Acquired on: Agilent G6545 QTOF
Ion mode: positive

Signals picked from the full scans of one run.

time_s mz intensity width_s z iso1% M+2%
227 900.270 1.3e4 3 1 56 22
227 797.262 1.2e4 5 1 44 19
227 869.189 6.7e3 3 1 47 -
227 177.021 3.5e3 3 - - -
227 297.077 3.1e3 5 - - -
227 271.060 1.1e4 6 1 18 -
227 727.236 9.5e3 3 1 41 17
227 667.121 7.8e3 3 1 46 22
227 644.232 7.0e3 5 1 40 -
227 550.322 4.1e3 9 - - -
227 604.274 4.0e3 9 - - -
227 952.263 3.9e3 3 1 56 -
227 563.104 3.3e3 5 1 41 -
228 413.157 1.5e4 5 1 27 14
228 569.090 1.4e4 4 1 32 -
228 696.322 5.6e3 6 - - -
228 239.212 3.9e3 3 - - -
228 995.351 3.7e3 4 1 59 -
228 312.574 2.8e3 7 - - -
228 303.244 1.2e4 4 1 24 -
228 571.356 9.0e3 7 - - -
228 598.225 3.8e3 3 1 42 33
229 230.890 3.4e3 16 - - -
229 989.248 3.1e3 2 1 57 -
229 469.205 2.8e3 4 - - -
229 675.168 1.9e4 3 1 33 9
229 518.253 1.8e4 3 1 29 11
229 734.265 1.1e4 5 1 47 19
229 309.254 6.5e3 10 - - -
229 789.294 5.3e3 3 1 55 -
229 660.191 4.7e3 7 1 42 -
229 783.246 4.1e3 4 - - -
229 757.282 2.8e3 3 1 51 -
229 515.095 8.0e3 1 1 30 -
229 651.255 7.6e3 2 1 37 -
229 731.142 5.2e3 3 1 32 -
229 494.166 4.5e3 3 - - -
229 688.295 4.3e3 5 1 40 -
229 428.225 4.2e3 3 - - -
229 975.251 3.7e3 2 - - -
